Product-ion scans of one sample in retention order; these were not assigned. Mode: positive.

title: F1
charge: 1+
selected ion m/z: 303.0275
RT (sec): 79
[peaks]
	190.0040  42
	190.9882  317
	218.9584  44
	218.9832  1000
	233.0103  302
	261.0049  38
$$$$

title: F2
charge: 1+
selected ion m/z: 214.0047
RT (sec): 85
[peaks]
	134.9981  97
	144.0177  55
	144.9830  96
	149.1478  57
	153.0088  79
	162.9933  860
	172.9783  65
	175.9355  92
	190.9882  1000
	193.9462  242
$$$$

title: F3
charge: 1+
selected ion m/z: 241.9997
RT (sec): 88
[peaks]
	134.9984  110
	153.0090  104
	162.9934  273
	190.9884  1000
	218.9833  923
$$$$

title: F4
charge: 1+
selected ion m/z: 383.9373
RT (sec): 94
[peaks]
	91.8249  43
	127.2284  44
	137.5863  41
	173.4962  110
	173.5145  318
	216.0142  728
	231.9882  1000
	357.4791  50
$$$$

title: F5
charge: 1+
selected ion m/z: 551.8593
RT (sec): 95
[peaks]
	212.8424  176
	214.8397  101
	216.0140  213
	231.9882  1000
	253.9699  133
	269.9440  107
$$$$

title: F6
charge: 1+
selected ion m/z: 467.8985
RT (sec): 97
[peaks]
	150.1515  32
	212.8406  42
	216.0141  422
	231.9883  1000
	253.9711  69
$$$$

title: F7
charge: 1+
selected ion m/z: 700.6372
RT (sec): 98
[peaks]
	122.9238  88
	124.9223  55
	206.8856  64
	208.8842  54
	212.8419  1000
	231.9873  42
	251.0301  102
	280.8294  250
	296.8036  271
	364.7918  51
$$$$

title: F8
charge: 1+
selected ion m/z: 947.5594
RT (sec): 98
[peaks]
	122.9241  582
	190.9118  127
	206.8857  988
	208.8839  306
	208.9722  1000
	274.8727  358
	290.8470  601
	292.8459  210
	292.9334  282
	314.9154  125
$$$$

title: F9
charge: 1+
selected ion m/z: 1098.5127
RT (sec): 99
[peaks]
	122.9246  75
	192.9983  139
	206.8858  163
	208.9723  1000
	210.9695  131
	251.0298  98
	274.8725  70
	363.0062  69
	378.9816  101
	400.9662  82
$$$$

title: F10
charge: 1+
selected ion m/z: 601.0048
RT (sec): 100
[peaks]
	177.0240  53
	192.9983  1000
	208.9722  899
	210.9708  103
	230.9540  31
	344.9986  62
	346.9966  43
	347.0353  37
$$$$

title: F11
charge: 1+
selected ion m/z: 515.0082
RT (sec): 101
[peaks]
	153.1561  42
	190.9608  39
	191.9462  55
	208.9722  939
	247.9597  33
	326.9876  59
	344.9986  1000
	364.3431  40
$$$$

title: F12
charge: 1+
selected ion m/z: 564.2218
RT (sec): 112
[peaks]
	115.0866  43
	116.0704  40
	133.0970  59
	160.0063  46
	198.0220  1000
	252.0689  127
	270.0796  447
	384.1589  60
	402.1695  57
$$$$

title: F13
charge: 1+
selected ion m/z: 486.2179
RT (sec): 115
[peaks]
	128.0602  47
	136.1240  43
	281.2218  51
	290.1757  68
	307.2005  101
	308.1851  98
	325.2122  1000
$$$$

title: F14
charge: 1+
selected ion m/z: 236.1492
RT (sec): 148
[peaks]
	87.0437  147
	143.6073  64
	150.2084  53
	173.5144  197
	185.3911  56
	218.3597  65
	236.1489  1000
$$$$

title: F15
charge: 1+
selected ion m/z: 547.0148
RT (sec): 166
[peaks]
	216.9919  290
	235.0029  301
	239.0121  257
	267.0082  177
	283.0025  328
	310.9977  874
	329.0078  426
	336.9778  381
	354.9877  958
	372.9981  1000
$$$$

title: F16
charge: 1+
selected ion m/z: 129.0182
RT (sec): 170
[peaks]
	84.0440  1000
	84.0805  53
	97.0072  114
	97.7635  32
$$$$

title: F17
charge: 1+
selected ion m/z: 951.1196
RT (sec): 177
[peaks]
	362.0764  220
	403.0922  60
	456.1202  52
	474.1290  177
	492.0585  53
	492.1391  1000
	638.1276  34
$$$$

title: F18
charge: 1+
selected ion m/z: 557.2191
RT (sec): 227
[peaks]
	87.0547  164
	105.9386  39
	133.0602  1000
	377.8143  41
	396.2430  39
$$$$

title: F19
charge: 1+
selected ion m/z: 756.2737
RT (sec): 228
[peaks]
	149.0595  38
	167.0701  282
	181.0857  440
	211.0964  1000
	555.7451  31
$$$$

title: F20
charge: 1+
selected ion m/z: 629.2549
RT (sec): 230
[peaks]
	105.9024  48
	146.0597  99
	175.9704  50
	188.0701  1000
	205.0967  142
$$$$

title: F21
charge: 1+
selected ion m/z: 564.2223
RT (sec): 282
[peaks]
	115.0859  46
	133.0974  42
	160.0059  70
	181.7887  37
	198.0215  1000
	252.0677  157
	270.0791  504
	384.1595  100
	402.1663  65
$$$$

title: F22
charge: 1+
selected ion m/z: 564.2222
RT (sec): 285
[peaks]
	115.0863  39
	116.0691  34
	133.0968  35
	160.0058  59
	198.0218  1000
	252.0689  126
	270.0797  498
	270.1104  38
	384.1607  53
	402.1698  69
$$$$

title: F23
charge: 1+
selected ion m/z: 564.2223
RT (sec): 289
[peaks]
	115.0864  41
	116.0703  36
	133.0969  57
	160.0058  45
	198.0216  1000
	252.0685  152
	270.0790  489
	384.1577  65
	402.1681  71
$$$$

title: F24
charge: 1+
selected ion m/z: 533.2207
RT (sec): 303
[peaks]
	106.9130  45
	224.9990  49
	251.0346  45
	280.7289  47
	320.7595  41
	371.1685  121
	417.1349  44
	428.4611  42
	533.2204  1000
$$$$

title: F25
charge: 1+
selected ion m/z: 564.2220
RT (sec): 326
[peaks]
	115.0864  48
	116.0703  36
	133.0970  63
	160.0061  57
	198.0219  1000
	252.0689  124
	270.0795  482
	384.1590  48
	402.1693  48
$$$$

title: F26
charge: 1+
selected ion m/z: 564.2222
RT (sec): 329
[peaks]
	115.0864  33
	116.0706  35
	133.0967  58
	160.0061  39
	198.0218  1000
	252.0690  106
	270.0798  437
	384.1617  46
	402.1683  49
$$$$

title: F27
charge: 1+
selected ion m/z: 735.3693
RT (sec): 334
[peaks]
	146.0596  77
	188.0704  1000
	205.0972  113
	341.0370  34
	490.7135  32
$$$$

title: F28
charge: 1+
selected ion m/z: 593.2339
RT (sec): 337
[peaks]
	146.0598  70
	155.0701  99
	181.0493  41
	188.0704  1000
	205.0971  82
	227.0914  160
	269.0810  146
$$$$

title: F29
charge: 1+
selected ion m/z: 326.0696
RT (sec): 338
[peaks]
	101.5862  44
	109.4921  46
	125.9970  49
	126.5978  59
	159.0436  1000
	173.5003  154
	173.5182  102
	299.8365  53
$$$$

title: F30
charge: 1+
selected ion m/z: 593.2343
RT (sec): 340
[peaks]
	146.0597  89
	155.0698  75
	181.0497  30
	188.0705  1000
	205.0971  79
	227.0915  147
	269.0815  112
$$$$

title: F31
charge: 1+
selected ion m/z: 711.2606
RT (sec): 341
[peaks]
	146.0598  103
	159.0916  36
	188.0705  1000
	205.0969  114
$$$$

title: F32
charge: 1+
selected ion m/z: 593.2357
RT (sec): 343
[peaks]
	146.0598  101
	155.0700  72
	188.0705  1000
	205.0970  72
	227.0914  117
	269.0814  86
$$$$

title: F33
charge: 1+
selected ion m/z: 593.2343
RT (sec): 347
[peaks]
	146.0599  102
	155.0702  38
	188.0705  1000
	205.0972  67
	227.0913  86
	269.0810  81
$$$$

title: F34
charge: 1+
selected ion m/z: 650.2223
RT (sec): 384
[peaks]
	115.0861  53
	133.0960  44
	160.0061  53
	198.0215  1000
	244.1033  46
	252.0690  163
	270.0792  560
	317.1130  43
	384.1599  52
	402.1681  53
$$$$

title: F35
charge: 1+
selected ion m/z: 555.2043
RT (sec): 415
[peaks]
	125.1376  37
	213.7683  44
	216.0878  500
	240.0885  115
	258.0976  49
	300.0728  79
	300.1091  1000
	300.1477  49
	361.1271  116
	393.1518  221
$$$$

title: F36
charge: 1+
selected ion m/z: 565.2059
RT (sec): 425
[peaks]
	111.9836  55
	147.0905  53
	160.0056  131
	164.1316  48
	198.0216  1000
	252.0689  199
	270.0792  379
	557.2800  52
$$$$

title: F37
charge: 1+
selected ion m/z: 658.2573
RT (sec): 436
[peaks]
	136.0616  299
	202.1084  261
	220.1190  1000
	237.1209  58
	352.1618  53
	526.2150  106
$$$$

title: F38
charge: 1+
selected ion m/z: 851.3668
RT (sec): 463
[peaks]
	173.1326  72
	191.1423  44
	203.0525  1000
	393.1894  369
	437.1797  433
$$$$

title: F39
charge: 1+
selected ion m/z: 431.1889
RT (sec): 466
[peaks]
	93.0080  31
	207.0661  36
	269.0807  1000
	269.1331  64
	431.1891  433
$$$$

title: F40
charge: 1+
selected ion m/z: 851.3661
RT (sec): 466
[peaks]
	173.1319  45
	191.1430  60
	201.0358  31
	203.0524  1000
	393.1889  412
	437.1790  503
$$$$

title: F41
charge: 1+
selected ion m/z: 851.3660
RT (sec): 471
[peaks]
	173.1324  48
	191.1427  51
	203.0525  1000
	393.1881  348
	437.1782  446
$$$$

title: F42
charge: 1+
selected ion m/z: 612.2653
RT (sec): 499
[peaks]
	149.0599  111
	177.0545  103
	181.0853  119
	209.0804  308
	287.0548  708
	288.0583  1000
	330.0681  78
	421.4585  55
	449.1097  183
	450.1111  412
$$$$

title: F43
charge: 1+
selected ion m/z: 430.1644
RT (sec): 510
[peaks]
	98.0596  79
	160.0059  342
	182.0267  47
	198.0216  1000
	214.0530  59
	252.0687  107
	270.0797  34
$$$$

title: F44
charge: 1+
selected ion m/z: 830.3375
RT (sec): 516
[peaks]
	247.9977  226
	250.0650  399
	267.0676  297
	268.0752  814
	292.0750  242
	310.0863  283
	322.0862  358
	334.0857  330
	346.0862  1000
	353.1043  191
$$$$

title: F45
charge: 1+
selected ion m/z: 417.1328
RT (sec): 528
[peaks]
	160.0059  447
	167.0698  47
	180.0109  46
	182.0264  41
	198.0216  1000
	214.0534  65
	252.0688  62
	255.0652  158
	270.0783  34
$$$$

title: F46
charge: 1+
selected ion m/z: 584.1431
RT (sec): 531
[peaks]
	153.0174  162
	177.0544  64
	179.0360  34
	208.0425  58
	209.0261  100
	254.0181  33
	254.0479  1000
	270.0797  37
$$$$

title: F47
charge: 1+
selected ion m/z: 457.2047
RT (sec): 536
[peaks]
	108.8610  45
	178.0225  50
	295.1511  162
	298.8152  47
	404.8465  50
	413.2141  88
	414.1448  53
	457.2048  1000
$$$$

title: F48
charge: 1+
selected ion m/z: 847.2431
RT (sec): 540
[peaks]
	523.1382  1000
	523.2304  32
	685.1906  854
$$$$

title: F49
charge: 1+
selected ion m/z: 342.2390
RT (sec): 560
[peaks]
	192.1743  66
	210.1851  693
	222.1859  61
	228.1966  49
	234.1851  151
	236.2012  178
	238.1805  45
	253.2278  56
	262.1802  1000
	280.1909  71
$$$$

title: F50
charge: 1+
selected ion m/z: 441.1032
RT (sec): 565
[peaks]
	193.0491  1000
	217.1327  47
	222.7931  54
	307.0099  49
$$$$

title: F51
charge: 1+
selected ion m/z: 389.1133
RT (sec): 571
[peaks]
	265.3337  31
	269.0806  111
	293.0824  57
	299.0908  35
	321.0761  64
	346.0946  113
	352.2187  31
	359.1027  122
	361.1181  528
	389.1128  1000
$$$$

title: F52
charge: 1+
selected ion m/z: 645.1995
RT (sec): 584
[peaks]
	275.1260  301
	291.1570  257
	335.1464  1000
	339.1777  77
	379.1364  542
	395.1686  77
	397.1485  130
	439.1590  365
	483.1466  638
	583.2723  126
$$$$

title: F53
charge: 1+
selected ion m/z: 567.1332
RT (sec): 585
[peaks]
	85.0282  33
	109.0284  40
	127.0387  51
	153.0182  1000
	159.0289  39
	195.0289  88
	219.0296  36
	261.0398  52
	301.0720  330
$$$$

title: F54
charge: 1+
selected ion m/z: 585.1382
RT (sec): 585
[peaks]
	108.9978  53
	215.0711  85
	238.9221  61
	269.0810  536
	295.0964  320
	373.0741  78
	391.0873  64
	405.0971  1000
	523.1395  94
	541.1533  65
$$$$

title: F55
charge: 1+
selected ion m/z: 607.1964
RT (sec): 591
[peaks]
	105.0698  52
	122.0268  63
	127.0380  40
	130.0500  40
	133.0644  171
	161.0594  1000
	193.0855  373
	251.0691  74
	269.0808  102
	495.3877  41
$$$$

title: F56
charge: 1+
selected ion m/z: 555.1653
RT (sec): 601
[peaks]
	268.0729  323
	269.0806  184
	295.0964  811
	299.0911  1000
	387.0853  207
	388.0940  361
	389.1017  119
	415.1188  141
	523.1389  232
	555.1652  898
$$$$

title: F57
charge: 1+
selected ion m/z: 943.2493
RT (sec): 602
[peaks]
	153.0181  1000
	179.0339  110
	191.0340  193
	195.0292  104
	219.0290  252
	261.0404  86
	341.1036  255
	493.1187  87
	517.1171  103
	601.1379  346
$$$$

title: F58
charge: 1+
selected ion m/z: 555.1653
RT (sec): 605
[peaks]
	268.0728  306
	269.0806  275
	295.0964  633
	299.0912  1000
	387.0863  196
	388.0952  270
	415.1187  136
	493.2408  188
	523.1392  153
	555.1625  663
$$$$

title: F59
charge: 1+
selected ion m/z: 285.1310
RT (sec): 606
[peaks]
	206.0563  65
	227.1055  144
	242.0565  96
	243.1382  150
	270.0514  253
	285.1306  1000
$$$$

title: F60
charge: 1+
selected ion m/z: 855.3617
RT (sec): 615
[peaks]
	249.1464  106
	293.1358  350
	311.1459  54
	335.1457  36
	353.1574  119
	397.1470  1000
	397.2063  50
	437.2139  160
	481.2043  258
$$$$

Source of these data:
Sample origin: Sorghum bicolor
Acquired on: Orbitrap Fusion
Study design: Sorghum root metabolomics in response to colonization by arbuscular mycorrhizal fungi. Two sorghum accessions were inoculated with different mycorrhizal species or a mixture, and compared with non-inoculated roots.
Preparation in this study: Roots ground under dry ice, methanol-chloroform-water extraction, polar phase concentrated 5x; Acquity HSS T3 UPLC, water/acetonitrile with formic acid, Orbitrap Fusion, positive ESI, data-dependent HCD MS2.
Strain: accession PI56
Method: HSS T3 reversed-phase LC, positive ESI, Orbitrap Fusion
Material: root
Data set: Sorghum Root Metabolomics
